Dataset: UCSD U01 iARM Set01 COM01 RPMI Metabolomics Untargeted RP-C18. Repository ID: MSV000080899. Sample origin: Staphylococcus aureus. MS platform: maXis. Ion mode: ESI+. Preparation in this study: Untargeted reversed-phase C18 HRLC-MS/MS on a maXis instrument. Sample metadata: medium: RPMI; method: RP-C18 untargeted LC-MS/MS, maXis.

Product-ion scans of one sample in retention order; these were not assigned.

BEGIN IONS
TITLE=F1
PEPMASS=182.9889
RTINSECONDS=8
55.943 6
72.944 5
95.979 5
97.974 100
111.974 7
113.969 96
115.984 19
116.978 13
118.948 39
128.947 10
131.979 63
136.958 23
141.963 7
159.973 10
END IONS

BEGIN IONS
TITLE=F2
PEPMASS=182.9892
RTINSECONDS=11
55.944 5
90.952 10
97.974 100
113.969 53
115.982 6
116.977 6
118.947 41
128.943 5
131.979 40
136.959 22
141.967 6
END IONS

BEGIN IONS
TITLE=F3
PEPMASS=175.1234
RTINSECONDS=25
70.072 100
71.056 3
71.075 4
116.076 11
130.103 22
158.098 3
175.122 6
END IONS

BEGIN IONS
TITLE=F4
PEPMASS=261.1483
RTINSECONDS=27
70.072 15
84.051 29
84.087 24
86.102 100
110.076 20
129.108 20
130.055 43
130.092 18
132.106 14
147.081 10
147.117 22
148.066 19
157.137 11
244.167 16
END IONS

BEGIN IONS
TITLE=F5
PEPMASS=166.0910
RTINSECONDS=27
79.061 5
91.060 9
93.075 6
95.055 5
103.060 72
105.051 12
120.086 100
121.090 4
END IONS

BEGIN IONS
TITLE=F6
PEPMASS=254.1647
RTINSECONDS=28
98.066 9
110.076 5
125.076 18
167.123 29
194.132 8
195.117 100
196.119 7
254.165 13
END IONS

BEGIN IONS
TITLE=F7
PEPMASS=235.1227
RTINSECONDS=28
70.072 8
82.058 8
83.067 6
84.086 6
110.077 100
111.080 4
146.064 11
149.077 4
154.079 6
162.108 17
166.064 5
207.128 12
217.111 9
235.123 62
END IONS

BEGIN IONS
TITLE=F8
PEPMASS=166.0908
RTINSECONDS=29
77.045 4
79.061 3
91.061 7
93.076 7
95.054 4
103.060 71
104.063 4
105.051 10
120.086 100
121.089 4
END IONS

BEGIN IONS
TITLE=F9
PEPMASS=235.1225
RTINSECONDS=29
70.072 6
81.050 5
82.059 8
83.066 6
84.050 6
84.087 7
93.051 5
110.077 100
121.045 5
146.065 18
162.107 13
207.128 9
217.114 8
235.123 54
END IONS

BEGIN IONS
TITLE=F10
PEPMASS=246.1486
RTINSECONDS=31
70.072 26
72.087 36
84.051 99
84.087 33
86.102 100
102.061 14
110.077 12
118.092 23
130.056 19
130.091 17
133.067 25
147.083 10
181.102 10
183.117 46
END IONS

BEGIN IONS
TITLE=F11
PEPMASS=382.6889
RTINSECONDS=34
70.071 36
84.051 31
110.077 54
120.086 24
129.108 42
130.092 21
147.117 39
167.086 45
185.096 21
195.080 36
196.065 37
217.138 43
235.122 25
244.170 100
END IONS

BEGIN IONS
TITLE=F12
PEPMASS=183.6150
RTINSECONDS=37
81.051 5
83.066 18
86.103 6
91.061 32
93.050 15
95.055 14
96.058 5
107.056 5
110.077 100
111.080 4
119.054 15
120.058 5
123.049 16
136.081 18
END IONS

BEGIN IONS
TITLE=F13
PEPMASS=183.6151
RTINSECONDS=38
70.073 4
83.067 22
86.103 8
91.060 34
92.064 4
93.051 18
95.055 16
107.056 7
110.077 100
111.079 5
119.054 24
123.049 12
136.080 16
137.082 5
END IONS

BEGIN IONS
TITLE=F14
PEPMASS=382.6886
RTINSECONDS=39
70.072 50
84.051 31
110.077 70
129.107 79
130.091 27
147.117 50
167.086 53
178.053 39
195.082 55
196.065 53
217.139 45
235.124 29
244.170 100
266.127 32
END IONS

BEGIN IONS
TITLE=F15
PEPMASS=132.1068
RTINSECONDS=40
69.078 5
73.034 4
84.050 11
84.087 31
85.090 6
86.102 100
87.106 9
103.061 5
END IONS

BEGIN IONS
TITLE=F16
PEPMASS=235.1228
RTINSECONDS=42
70.072 5
82.059 7
83.066 5
93.050 4
110.076 100
111.079 4
138.070 3
146.065 14
154.078 5
162.107 15
166.066 4
207.128 8
217.113 7
235.122 57
END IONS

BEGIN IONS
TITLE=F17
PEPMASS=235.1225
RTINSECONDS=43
70.072 5
81.051 4
82.058 8
83.067 5
93.050 5
110.076 100
121.045 4
146.065 20
154.078 6
162.107 14
166.065 5
207.128 7
217.112 8
235.123 57
END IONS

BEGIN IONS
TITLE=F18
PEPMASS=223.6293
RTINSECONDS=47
61.018 20
70.072 100
84.086 90
99.063 14
104.058 33
125.076 37
129.107 45
130.070 51
130.091 37
147.116 40
151.090 21
154.078 20
158.063 15
209.133 22
END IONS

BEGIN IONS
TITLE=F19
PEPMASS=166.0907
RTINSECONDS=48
77.045 4
79.061 5
91.060 7
93.076 7
95.055 5
103.060 75
104.063 3
105.050 11
120.086 100
121.089 6
END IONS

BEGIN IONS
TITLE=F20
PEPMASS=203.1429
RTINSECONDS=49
84.050 37
86.102 100
117.066 19
118.070 80
130.071 28
132.085 32
142.070 33
143.078 39
144.085 31
146.064 88
157.080 14
159.097 19
170.064 14
188.076 14
END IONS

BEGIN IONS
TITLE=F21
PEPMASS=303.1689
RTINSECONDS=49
84.086 6
86.102 76
88.045 7
110.078 14
116.039 12
129.107 15
130.055 7
130.092 6
133.066 48
141.105 10
143.123 100
156.107 9
173.133 15
201.128 32
END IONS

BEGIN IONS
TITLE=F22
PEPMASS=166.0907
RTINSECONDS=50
77.045 4
79.061 4
91.060 8
93.076 6
95.055 6
103.060 79
104.063 3
105.050 12
120.086 100
121.089 5
END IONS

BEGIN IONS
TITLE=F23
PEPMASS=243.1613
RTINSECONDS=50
70.072 64
83.067 15
84.051 57
84.087 55
86.102 100
110.076 15
129.107 22
130.091 44
147.117 38
166.091 11
180.118 38
181.102 46
208.111 26
209.093 10
END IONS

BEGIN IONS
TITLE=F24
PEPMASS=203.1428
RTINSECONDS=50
84.051 51
84.087 14
86.103 100
115.060 19
117.063 16
118.070 89
130.070 42
132.085 26
143.077 49
144.085 40
146.064 79
155.085 11
159.096 11
170.064 14
END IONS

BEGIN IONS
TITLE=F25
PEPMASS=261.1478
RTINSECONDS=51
69.076 6
70.072 3
84.050 19
84.087 3
86.102 100
87.105 4
102.060 9
110.076 4
130.055 21
148.065 19
END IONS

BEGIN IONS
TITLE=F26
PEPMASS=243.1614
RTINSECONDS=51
70.072 81
83.066 39
84.050 66
84.087 54
86.102 100
101.076 13
129.107 22
130.091 50
147.118 37
166.092 15
180.117 31
181.101 56
208.111 32
209.096 14
END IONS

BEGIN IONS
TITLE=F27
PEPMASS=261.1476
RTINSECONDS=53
69.077 6
70.072 4
84.050 21
84.087 4
86.102 100
87.106 3
102.060 9
110.076 3
130.055 18
148.065 19
END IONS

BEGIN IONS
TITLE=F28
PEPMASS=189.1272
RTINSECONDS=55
70.072 5
84.087 26
86.102 100
87.106 8
91.059 6
115.059 11
117.064 4
118.070 27
129.107 5
139.091 4
142.069 5
143.077 19
144.086 9
146.064 11
END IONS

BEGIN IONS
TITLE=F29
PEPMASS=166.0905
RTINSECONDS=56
77.045 4
79.061 5
91.060 8
93.076 6
95.055 5
103.060 74
104.063 4
105.050 11
120.086 100
121.089 5
END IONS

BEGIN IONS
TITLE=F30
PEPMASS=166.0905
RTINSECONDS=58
77.045 4
79.061 4
91.060 8
93.076 7
95.055 5
103.060 73
104.063 4
105.050 11
120.086 100
121.089 5
END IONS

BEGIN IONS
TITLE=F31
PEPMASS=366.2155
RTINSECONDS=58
86.102 7
110.076 100
111.079 6
138.071 8
156.081 12
166.065 66
167.068 5
178.138 23
190.138 7
223.159 25
234.127 34
235.123 28
251.154 35
253.133 13
END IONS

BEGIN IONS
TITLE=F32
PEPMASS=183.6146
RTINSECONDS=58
70.072 4
83.067 18
86.102 7
93.050 18
110.076 100
111.079 4
END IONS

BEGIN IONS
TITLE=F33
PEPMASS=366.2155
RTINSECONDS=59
86.102 8
110.076 100
111.079 6
120.086 9
138.070 9
156.081 15
166.065 66
178.138 25
190.137 9
223.159 23
234.127 30
235.123 29
251.153 36
253.133 12
END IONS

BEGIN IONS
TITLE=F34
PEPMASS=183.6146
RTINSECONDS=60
70.072 4
83.066 22
86.102 7
91.060 5
93.050 20
110.076 100
111.078 4
119.055 3
156.081 3
END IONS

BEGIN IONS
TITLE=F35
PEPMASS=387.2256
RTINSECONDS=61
70.072 22
84.050 11
86.102 20
102.061 15
129.107 13
130.054 11
148.065 12
173.132 54
183.154 13
187.112 100
188.114 11
197.132 21
215.143 27
286.177 8
END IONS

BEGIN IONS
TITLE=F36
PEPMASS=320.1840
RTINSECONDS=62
70.072 10
72.087 12
84.050 9
84.087 8
86.102 100
110.076 10
120.086 18
128.112 12
129.109 9
143.122 8
156.107 8
173.133 86
185.170 11
201.128 15
END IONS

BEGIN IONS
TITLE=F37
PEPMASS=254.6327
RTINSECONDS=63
83.066 5
84.051 17
84.087 8
86.102 6
98.066 10
110.077 99
111.080 7
125.076 21
167.122 28
168.126 5
194.132 5
195.117 100
196.121 13
227.117 12
END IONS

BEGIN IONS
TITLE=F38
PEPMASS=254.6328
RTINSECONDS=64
83.067 4
84.050 21
84.087 4
86.103 9
98.065 7
110.076 100
111.079 6
125.076 13
143.123 4
167.122 19
194.133 4
195.117 63
196.120 9
227.119 9
END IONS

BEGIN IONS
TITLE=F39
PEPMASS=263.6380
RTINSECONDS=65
83.066 4
84.050 32
86.102 14
93.050 4
102.061 4
110.076 100
111.079 6
143.123 8
156.082 4
166.066 5
181.112 3
209.107 5
227.117 18
END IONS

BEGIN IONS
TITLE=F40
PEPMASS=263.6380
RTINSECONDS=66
83.067 4
84.050 31
86.102 14
93.051 4
102.060 4
110.076 100
111.079 6
143.123 7
156.082 3
166.066 3
181.112 4
209.107 5
227.118 16
END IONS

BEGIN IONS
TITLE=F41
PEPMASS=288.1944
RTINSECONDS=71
70.072 11
72.088 15
84.050 8
84.086 9
86.102 100
110.076 8
116.075 21
118.091 14
120.086 11
129.107 34
143.122 17
156.072 9
174.079 10
175.112 13
END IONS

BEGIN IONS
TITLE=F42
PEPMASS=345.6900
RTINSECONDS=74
72.088 52
84.050 52
84.087 41
86.102 84
102.060 43
116.076 27
129.107 65
130.091 54
138.096 27
147.117 53
173.133 58
183.117 99
201.127 100
262.143 58
END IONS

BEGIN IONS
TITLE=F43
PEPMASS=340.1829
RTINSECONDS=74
70.071 32
84.051 11
110.076 100
130.055 19
147.081 22
155.096 48
227.107 13
244.134 12
248.117 11
249.102 23
266.127 41
288.113 25
305.138 26
323.149 44
END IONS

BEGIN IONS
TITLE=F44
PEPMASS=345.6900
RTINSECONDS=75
72.088 45
84.050 33
84.087 34
86.102 84
102.060 42
129.107 46
130.091 44
138.095 25
147.117 47
156.107 28
173.133 60
183.117 95
201.128 100
262.143 59
END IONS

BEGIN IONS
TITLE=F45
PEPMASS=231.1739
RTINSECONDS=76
70.072 31
72.087 28
84.050 36
84.085 9
86.103 100
110.076 13
113.113 14
114.113 9
116.075 15
129.105 6
138.092 5
141.103 10
142.109 9
183.116 7
END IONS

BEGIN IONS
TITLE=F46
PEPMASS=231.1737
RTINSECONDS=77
70.072 23
72.087 25
84.051 33
84.086 12
85.047 9
86.102 100
87.107 5
110.075 7
113.113 8
114.116 9
116.076 16
138.099 8
141.107 10
142.109 14
END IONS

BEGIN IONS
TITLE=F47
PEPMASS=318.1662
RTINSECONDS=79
84.050 29
86.103 66
102.060 34
129.108 18
130.070 36
130.090 18
132.086 27
132.107 19
141.070 33
143.123 27
144.085 39
159.097 100
170.065 24
173.132 40
END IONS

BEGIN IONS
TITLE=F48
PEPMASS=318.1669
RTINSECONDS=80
84.050 45
86.103 81
102.060 27
110.076 23
129.108 22
130.070 30
132.085 30
132.106 42
141.071 44
143.122 41
144.085 49
159.095 100
170.065 21
173.133 53
END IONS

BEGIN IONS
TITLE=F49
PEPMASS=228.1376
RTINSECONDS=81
70.072 14
72.085 6
84.050 25
84.083 7
85.046 28
86.101 22
96.087 10
110.077 8
113.039 10
113.112 60
141.106 100
142.111 8
169.100 15
211.113 12
END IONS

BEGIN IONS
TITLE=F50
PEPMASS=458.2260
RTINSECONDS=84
70.072 27
86.103 12
129.108 11
133.065 16
141.106 7
147.082 7
156.109 7
183.115 7
183.152 7
201.127 35
213.092 24
215.142 18
230.117 100
231.117 7
END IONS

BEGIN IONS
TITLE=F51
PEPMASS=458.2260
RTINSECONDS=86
70.071 11
86.103 10
129.107 8
133.064 10
141.107 8
185.099 6
197.132 8
201.126 46
202.131 7
213.091 24
215.143 19
216.147 7
230.117 100
231.121 9
END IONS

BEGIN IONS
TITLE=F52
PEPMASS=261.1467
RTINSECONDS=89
70.072 13
83.065 7
84.050 38
86.102 29
110.076 100
120.086 6
129.108 17
130.056 12
142.054 6
147.120 6
156.082 16
157.139 6
207.129 6
227.118 10
END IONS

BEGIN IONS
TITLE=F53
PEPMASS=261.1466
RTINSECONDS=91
70.072 14
83.067 8
84.051 29
84.087 7
86.102 27
93.051 8
110.076 100
120.083 7
129.107 7
130.057 6
156.080 14
209.104 6
227.113 11
244.166 9
END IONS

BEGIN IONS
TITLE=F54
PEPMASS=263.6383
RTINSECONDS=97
84.051 21
84.087 6
86.102 16
96.049 8
110.076 100
111.079 6
129.107 5
130.054 8
142.054 7
143.124 5
156.082 4
223.159 4
227.116 15
244.170 5
END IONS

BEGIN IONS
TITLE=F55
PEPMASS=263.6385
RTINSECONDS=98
70.071 8
84.051 22
84.087 5
86.102 15
93.050 5
96.050 8
110.076 100
111.079 6
129.107 7
130.055 5
142.053 5
143.122 5
227.118 14
244.170 5
END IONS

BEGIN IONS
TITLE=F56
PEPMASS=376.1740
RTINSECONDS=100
84.051 57
86.102 58
102.061 51
132.107 62
139.054 21
155.086 19
166.090 17
181.065 100
199.076 71
201.127 60
212.096 21
217.086 41
227.071 23
247.134 31
END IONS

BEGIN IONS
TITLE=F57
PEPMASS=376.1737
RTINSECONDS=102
84.051 54
86.102 60
102.061 55
132.107 76
139.055 22
155.087 20
166.091 19
181.065 100
199.075 67
201.127 56
212.095 23
217.085 45
227.069 22
247.132 37
END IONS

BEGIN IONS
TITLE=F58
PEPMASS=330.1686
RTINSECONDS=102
72.087 34
74.067 12
84.050 24
86.101 59
102.060 19
110.079 6
116.075 25
120.070 28
138.095 17
155.121 12
183.117 100
185.169 40
187.145 7
219.139 9
END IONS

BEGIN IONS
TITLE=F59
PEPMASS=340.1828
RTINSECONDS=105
70.072 20
86.103 9
110.076 100
130.055 19
147.082 17
155.097 59
186.090 9
227.106 9
244.132 12
249.102 27
266.129 57
288.113 34
305.139 40
323.149 39
END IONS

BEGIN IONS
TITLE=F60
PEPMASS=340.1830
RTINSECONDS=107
70.072 27
110.076 100
130.055 20
147.080 24
155.098 66
227.109 11
244.133 15
249.103 27
266.128 50
287.124 10
288.112 34
305.138 36
306.124 10
323.149 29
END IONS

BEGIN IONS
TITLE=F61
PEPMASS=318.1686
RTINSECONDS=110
84.050 72
86.102 100
87.104 9
96.049 10
102.061 43
113.076 12
130.056 17
132.107 77
141.069 33
143.122 93
159.082 17
169.064 27
173.133 11
189.128 51
END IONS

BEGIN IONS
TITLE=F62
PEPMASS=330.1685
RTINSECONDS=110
72.088 28
74.066 14
84.051 22
86.103 40
102.060 15
116.075 21
120.070 26
138.097 12
142.127 7
155.123 13
183.118 100
184.117 7
185.169 14
219.139 9
END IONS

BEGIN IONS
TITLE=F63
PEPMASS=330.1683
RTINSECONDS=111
72.088 26
74.067 8
84.050 22
86.102 19
102.060 15
116.075 19
120.071 24
138.097 14
173.130 5
183.117 100
184.119 7
185.169 15
187.147 11
201.127 5
END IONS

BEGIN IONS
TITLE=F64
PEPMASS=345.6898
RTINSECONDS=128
72.087 24
84.087 38
86.102 80
127.091 32
128.110 13
129.107 65
130.091 56
147.118 48
155.085 14
173.133 100
185.060 17
197.095 15
201.127 18
262.144 61
END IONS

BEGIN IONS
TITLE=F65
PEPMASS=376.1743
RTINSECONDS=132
84.051 41
86.102 35
88.046 19
102.060 53
132.107 40
136.080 17
154.054 16
157.066 25
172.066 31
181.065 58
182.051 24
197.131 21
199.074 41
217.086 100
END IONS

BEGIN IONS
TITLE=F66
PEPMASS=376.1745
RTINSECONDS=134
84.050 30
86.104 20
102.060 56
132.107 49
136.081 16
154.055 24
157.066 24
172.065 27
181.065 64
182.052 21
197.131 18
199.076 25
217.086 100
243.138 14
END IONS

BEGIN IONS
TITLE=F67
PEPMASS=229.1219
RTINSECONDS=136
70.072 6
72.087 43
84.050 100
86.103 12
113.040 5
113.112 11
116.075 16
118.092 20
138.097 17
141.109 15
155.124 7
169.100 5
183.117 31
END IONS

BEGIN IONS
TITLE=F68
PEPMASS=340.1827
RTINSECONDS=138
70.071 14
110.076 100
130.055 19
147.081 19
155.098 54
186.092 8
227.107 9
244.133 14
248.117 10
249.102 24
266.128 53
288.112 28
305.138 31
323.149 40
END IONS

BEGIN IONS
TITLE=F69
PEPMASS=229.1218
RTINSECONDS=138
70.073 6
72.088 27
84.050 100
84.084 3
85.053 4
86.102 8
113.040 4
113.111 11
116.075 9
118.093 11
138.097 21
141.108 11
183.116 23
END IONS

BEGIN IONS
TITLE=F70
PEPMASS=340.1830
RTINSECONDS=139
70.072 20
86.102 8
110.077 100
130.055 14
147.081 16
155.097 48
221.107 9
244.133 10
249.102 23
260.115 9
266.128 41
288.112 26
305.139 25
323.150 34
END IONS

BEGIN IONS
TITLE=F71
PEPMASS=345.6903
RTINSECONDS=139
84.087 33
86.102 77
101.077 12
127.091 22
128.112 19
129.107 56
130.091 46
147.118 48
173.133 100
185.061 12
201.127 11
226.122 11
244.135 11
262.143 63
END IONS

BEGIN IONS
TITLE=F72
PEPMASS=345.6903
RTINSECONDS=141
84.087 33
86.103 82
101.077 11
127.092 14
128.112 23
129.107 54
130.091 44
147.118 55
173.133 100
185.059 12
187.147 10
201.128 11
245.117 15
262.143 55
END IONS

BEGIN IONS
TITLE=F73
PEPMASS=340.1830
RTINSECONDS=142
70.072 18
110.077 100
130.055 17
147.081 19
155.097 54
227.106 9
244.133 12
248.118 9
249.102 25
266.128 49
287.128 9
288.112 26
305.139 29
323.149 37
END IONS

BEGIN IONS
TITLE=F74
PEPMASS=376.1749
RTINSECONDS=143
84.050 27
86.102 23
102.060 47
132.108 29
136.080 12
139.055 14
154.054 18
157.066 17
172.064 23
181.065 47
197.133 19
199.076 30
217.086 100
243.138 20
END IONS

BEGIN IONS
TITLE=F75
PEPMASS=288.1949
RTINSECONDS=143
69.077 6
70.072 19
72.088 19
84.087 14
86.102 100
87.105 9
110.077 9
116.076 20
118.092 24
129.108 47
130.071 6
143.122 29
171.117 8
175.112 17
END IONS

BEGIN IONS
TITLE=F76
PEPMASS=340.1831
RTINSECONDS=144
70.072 23
110.077 100
130.055 16
147.081 17
155.098 55
221.108 9
227.107 10
244.133 13
248.118 8
249.102 25
266.128 49
288.113 28
305.139 28
323.150 37
END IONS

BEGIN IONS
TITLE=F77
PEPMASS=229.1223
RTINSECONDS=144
70.072 4
72.087 29
84.051 100
85.052 3
86.103 5
113.113 7
116.076 8
118.090 9
138.096 13
141.107 9
155.122 5
183.117 29
END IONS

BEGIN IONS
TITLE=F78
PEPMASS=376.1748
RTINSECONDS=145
84.050 29
86.102 23
88.045 17
102.061 55
132.107 26
154.055 17
157.066 21
172.065 27
181.066 46
182.050 20
197.132 25
199.076 29
217.086 100
243.137 20
END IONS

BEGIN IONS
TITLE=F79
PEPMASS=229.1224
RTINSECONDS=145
70.072 4
72.087 30
84.051 100
86.103 4
113.112 3
116.076 7
118.092 9
138.097 9
141.108 6
155.123 4
183.117 16
END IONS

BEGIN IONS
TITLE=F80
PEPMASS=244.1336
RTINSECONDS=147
70.072 100
72.087 33
84.051 76
84.087 31
86.103 24
110.076 19
118.096 12
120.086 20
129.109 11
130.055 69
130.090 13
147.082 23
183.116 33
197.135 10
END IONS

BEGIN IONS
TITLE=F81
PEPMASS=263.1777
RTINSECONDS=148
70.072 63
84.050 8
84.087 25
86.103 100
98.066 13
110.076 7
120.087 8
129.108 25
130.092 44
147.118 52
157.139 40
226.160 8
244.170 80
245.174 10
END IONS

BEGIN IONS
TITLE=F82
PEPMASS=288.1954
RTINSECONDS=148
70.071 10
72.088 11
84.087 12
86.103 100
87.106 7
110.076 7
116.076 9
118.091 20
129.107 37
130.092 7
143.123 20
147.118 7
173.134 7
175.114 22
END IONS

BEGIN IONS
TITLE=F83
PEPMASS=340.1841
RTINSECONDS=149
70.072 22
110.077 100
130.055 16
147.082 16
155.098 54
227.108 9
244.133 12
248.118 9
249.103 24
266.129 46
287.129 9
288.114 27
305.140 28
323.150 34
END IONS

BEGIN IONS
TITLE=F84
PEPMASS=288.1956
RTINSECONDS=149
69.076 6
70.072 10
72.088 15
84.088 12
86.103 100
110.078 13
118.092 22
129.107 33
130.070 7
130.093 10
143.124 23
157.104 8
173.133 7
175.114 18
END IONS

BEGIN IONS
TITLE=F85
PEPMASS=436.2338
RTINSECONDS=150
70.072 9
86.103 6
110.076 20
130.055 15
147.082 36
155.097 9
169.139 17
197.134 8
227.108 11
233.137 12
244.134 100
245.136 14
266.129 9
298.180 6
END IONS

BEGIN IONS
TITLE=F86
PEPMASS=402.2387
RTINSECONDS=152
72.088 22
86.103 38
87.062 7
129.108 54
133.066 100
134.069 5
143.123 17
157.103 16
171.118 50
172.122 4
215.108 6
232.133 16
270.186 4
289.155 5
END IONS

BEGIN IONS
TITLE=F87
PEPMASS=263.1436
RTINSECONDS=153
70.073 100
84.050 40
84.087 46
86.103 100
104.057 19
110.077 37
120.087 26
129.107 28
130.092 35
133.037 15
147.118 47
157.139 43
167.086 23
244.170 80
END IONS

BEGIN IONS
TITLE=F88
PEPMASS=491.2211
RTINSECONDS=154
70.072 9
101.030 5
164.040 6
171.082 27
182.050 71
183.054 7
183.154 10
199.076 9
229.160 100
230.163 17
244.133 9
246.048 9
263.075 15
427.224 6
END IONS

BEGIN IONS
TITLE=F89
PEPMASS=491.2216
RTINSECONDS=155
70.072 12
154.056 6
164.040 6
171.082 24
182.050 67
183.053 7
183.155 9
199.077 6
229.160 100
230.163 16
244.134 8
246.048 9
263.075 15
427.223 7
END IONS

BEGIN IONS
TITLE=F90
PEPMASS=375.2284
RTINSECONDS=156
70.072 34
72.088 24
84.050 25
86.103 65
102.061 36
116.077 34
129.108 83
136.081 100
143.123 15
157.103 22
171.118 29
217.087 44
233.134 74
279.139 16
END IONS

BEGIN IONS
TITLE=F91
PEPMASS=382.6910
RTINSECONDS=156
70.072 37
84.051 25
110.077 47
120.087 24
129.108 45
130.092 26
147.119 38
167.087 52
178.055 27
195.082 39
196.066 38
207.155 41
217.138 34
244.170 100
END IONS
